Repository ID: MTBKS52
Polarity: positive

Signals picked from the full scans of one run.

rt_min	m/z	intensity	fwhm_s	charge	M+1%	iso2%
13.66	141.000	4.2e1	16	-	-	-
13.68	483.280	1.7e1	10	-	-	-
13.69	491.285	2.7e1	16	-	-	-
13.69	113.972	1.9e1	5	-	-	-
13.70	125.973	1.1e1	13	-	-	-
13.70	156.998	1.1e1	4	-	-	-
13.71	223.995	2.3e1	4	-	-	-
13.71	165.994	2.0e1	12	-	-	-
13.71	658.531	8.3e0	5	-	-	-
13.72	245.885	2.2e1	7	-	-	-
13.72	290.617	1.1e1	9	-	-	-
13.72	790.603	9.1e0	4	-	-	-
13.72	115.965	2.7e1	5	-	-	-
13.72	337.276	2.0e1	4	-	-	-
13.72	491.273	1.6e1	4	-	-	-
13.73	241.889	2.4e1	3	-	-	-
13.73	165.989	1.9e1	4	-	-	-
13.73	571.484	1.5e1	3	-	-	-
13.73	158.011	1.0e1	6	-	-	-
13.74	141.989	3.7e1	4	-	-	-
13.74	539.216	2.0e1	3	-	-	-
13.74	313.918	1.3e1	8	-	-	-
13.75	417.254	2.2e1	5	-	-	-
13.75	312.266	2.2e1	11	-	-	-
13.75	572.486	1.4e1	6	-	-	-
13.75	138.986	1.3e1	8	-	-	-
13.76	270.103	1.2e1	6	-	-	-
13.77	336.329	1.2e1	6	-	-	-
13.77	505.254	2.0e1	4	-	-	-
13.78	141.960	2.1e1	5	-	-	-
13.78	539.202	1.8e1	5	-	-	-
13.78	101.508	1.2e1	3	-	-	-
13.79	337.281	1.8e1	5	-	-	-
13.80	223.994	3.2e1	4	-	-	-
13.80	158.969	2.3e1	8	-	-	-
13.80	270.097	8.1e0	5	-	-	-
13.81	790.594	1.7e1	4	-	-	-
13.81	702.553	9.1e0	8	-	-	-
13.82	313.913	8.1e0	3	-	-	-
13.83	101.513	9.1e0	4	-	-	-
13.83	140.999	4.7e1	9	-	-	-
13.83	286.914	9.1e0	4	-	-	-
13.84	141.002	3.7e1	8	-	-	-
13.85	113.018	3.5e1	53	-	-	-
13.86	241.893	2.4e1	14	-	-	-
13.86	743.480	1.0e1	4	-	-	-
13.86	137.965	9.1e0	4	-	-	-
13.86	354.932	8.1e0	3	-	-	-
13.87	186.982	3.4e1	8	-	-	-
13.88	182.970	3.2e1	10	-	-	-
13.88	145.959	2.5e1	10	-	-	-
13.90	115.969	3.2e1	36	-	-	-
13.90	284.919	2.1e1	17	-	-	-
13.90	114.017	1.3e1	6	-	-	-
13.91	571.473	2.1e1	12	-	-	-
13.91	614.505	8.1e0	5	-	-	-
13.92	141.962	2.5e1	5	-	-	-
13.92	101.510	1.3e1	10	-	-	-
13.92	111.980	8.1e0	7	-	-	-
13.92	422.383	8.1e0	6	-	-	-
13.93	138.979	1.1e1	4	-	-	-
13.94	817.535	9.1e0	5	-	-	-
13.94	142.994	2.3e1	14	-	-	-
13.94	100.960	9.1e0	11	-	-	-
13.96	101.010	1.1e1	16	-	-	-
13.97	614.497	1.4e1	9	-	-	-
13.98	648.650	1.0e1	3	-	-	-
13.99	158.967	2.3e1	10	-	-	-
13.99	101.971	9.1e0	5	-	-	-
13.99	599.412	1.2e1	6	-	-	-
14.00	571.482	1.7e1	7	-	-	-
14.01	117.965	1.7e1	5	-	-	-
14.01	617.424	1.0e1	6	-	-	-
14.01	335.277	9.1e0	4	-	-	-
14.02	145.957	2.7e1	17	-	-	-
14.04	790.599	1.2e1	4	-	-	-
14.05	702.538	8.6e0	4	-	-	-
14.05	141.964	2.6e1	7	-	-	-
14.05	241.887	2.0e1	4	-	-	-
14.05	113.966	1.6e1	9	-	-	-
14.05	137.966	1.3e1	5	-	-	-
14.05	658.518	9.1e0	3	-	-	-
14.05	182.195	9.1e0	3	-	-	-
14.06	223.994	2.6e1	14	-	-	-
14.06	284.914	1.8e1	4	-	-	-
14.06	337.283	1.8e1	6	-	-	-
14.06	245.879	1.7e1	4	-	-	-
14.06	608.617	8.1e0	6	-	-	-
14.08	145.960	2.5e1	5	-	-	-
14.08	263.250	1.2e1	4	-	-	-
14.09	144.992	1.1e1	4	-	-	-
14.09	443.339	1.1e1	7	-	-	-
14.10	141.000	4.3e1	38	-	-	-
14.10	182.971	4.0e1	11	-	-	-
14.10	156.994	1.5e1	7	-	-	-
14.10	100.956	9.1e0	5	-	-	-
14.11	141.002	3.9e1	5	-	-	-
14.11	112.520	3.8e1	100	-	-	-
14.11	245.887	2.6e1	5	-	-	-
14.11	751.547	1.0e1	7	-	-	-
14.12	438.390	1.2e1	4	-	-	-
14.12	658.511	9.1e0	5	-	-	-
14.13	578.570	1.1e1	5	-	-	-
14.14	466.433	1.6e1	5	-	-	-
14.14	125.978	1.0e1	4	-	-	-
14.15	702.539	1.4e1	6	-	-	-
14.16	115.972	2.1e1	8	-	-	-
14.16	256.922	1.2e1	8	-	-	-
14.16	241.895	1.5e1	3	-	-	-
14.17	141.990	4.2e1	3	-	-	-
14.17	101.508	1.4e1	9	-	-	-
14.17	101.012	1.1e1	8	-	-	-
14.17	620.614	1.0e1	3	-	-	-
14.18	137.969	1.2e1	11	-	-	-
14.18	178.993	8.2e0	5	-	-	-
14.20	142.995	2.0e1	7	-	-	-
14.21	117.965	1.3e1	9	-	-	-
14.21	549.419	4.3e1	3	-	-	-
14.21	273.089	9.1e0	5	-	-	-
14.22	271.091	2.4e1	9	-	-	-
14.22	245.889	2.1e1	9	-	-	-
14.22	614.500	1.2e1	3	-	-	-
14.22	111.981	8.3e0	5	-	-	-
14.22	540.196	8.1e0	3	-	-	-
14.23	186.985	3.7e1	10	-	-	-
14.23	144.990	1.8e1	3	-	-	-
14.23	165.991	1.6e1	7	-	-	-
14.24	497.319	3.0e1	5	-	-	-
14.24	539.199	2.5e1	2	-	-	-
14.24	541.183	1.4e1	6	-	-	-
14.24	617.422	1.3e1	4	-	-	-
14.24	156.994	1.2e1	6	-	-	-
14.24	101.008	8.1e0	5	-	-	-
14.25	549.423	4.9e1	4	-	-	-
14.25	734.462	2.4e1	5	-	-	-
14.26	728.505	2.5e1	6	1	48	-
14.26	140.962	1.0e1	9	-	-	-
14.27	384.197	3.6e1	6	2	48	-
14.27	113.966	1.5e1	16	-	-	-
14.27	487.355	1.3e1	3	-	-	-
14.27	101.512	1.3e1	9	-	-	-
14.27	608.622	8.1e0	4	-	-	-
14.27	385.195	1.9e1	6	-	-	-
14.27	466.435	1.4e1	6	-	-	-
14.27	467.295	8.1e0	3	-	-	-
14.28	182.970	3.3e1	8	-	-	-
14.28	571.471	2.3e1	4	-	-	-
14.28	615.414	2.0e1	4	-	-	-
14.29	263.241	2.6e1	6	-	-	-
14.30	186.982	4.2e1	6	-	-	-
14.30	113.020	3.2e1	9	-	-	-
14.30	617.429	3.1e1	5	-	-	-
14.30	600.420	2.7e1	3	-	-	-
14.30	337.279	1.8e1	8	-	-	-
14.30	536.520	1.1e1	8	-	-	-
14.30	478.446	1.1e1	5	-	-	-
14.31	243.892	4.6e1	26	-	-	-
14.31	599.416	3.3e1	5	-	-	-
14.31	616.411	3.2e1	3	-	-	-
14.31	564.545	1.2e1	4	-	-	-
14.31	618.607	9.1e0	5	-	-	-
14.32	313.915	1.4e1	4	-	-	-
14.32	581.395	1.2e1	4	-	-	-
14.32	417.254	1.2e1	3	-	-	-
14.32	317.215	9.1e0	4	-	-	-
14.32	100.961	8.6e0	5	-	-	-
14.32	284.918	1.8e1	4	-	-	-
14.32	743.474	8.3e0	6	-	-	-
14.33	110.018	1.7e1	6	-	-	-
14.33	622.639	1.1e1	5	-	-	-
14.34	492.463	1.2e1	6	-	-	-
14.35	448.260	3.4e1	4	-	-	-
14.35	101.508	1.5e1	6	-	-	-
14.35	312.268	1.5e1	3	-	-	-
14.35	478.458	8.7e0	6	-	-	-
14.35	101.975	8.1e0	5	-	-	-
14.36	158.970	1.3e1	4	-	-	-
14.36	506.266	9.8e0	6	-	-	-
14.36	538.531	9.1e0	5	-	-	-
14.37	138.978	1.3e1	4	-	-	-
14.37	578.573	1.2e1	6	-	-	-
14.37	285.923	9.1e0	3	-	-	-
14.38	145.959	2.5e1	3	-	-	-
14.38	270.602	1.5e1	10	-	-	-
14.38	114.016	1.3e1	5	-	-	-
14.38	142.996	2.3e1	9	-	-	-
14.38	245.886	2.0e1	10	-	-	-
14.39	313.910	1.2e1	7	-	-	-
14.39	751.541	8.1e0	4	-	-	-
14.40	467.284	1.0e1	5	-	-	-
14.40	506.276	9.1e0	4	-	-	-
14.40	620.598	8.1e0	3	-	-	-
14.41	115.968	2.7e1	14	-	-	-
14.41	571.475	2.2e1	6	-	-	-
14.42	110.021	2.5e1	30	-	-	-
14.42	540.208	2.0e1	7	-	-	-
14.43	578.566	1.0e1	4	-	-	-
14.43	378.356	9.1e0	5	-	-	-
14.43	186.986	3.7e1	9	-	-	-
14.43	223.994	2.8e1	13	-	-	-
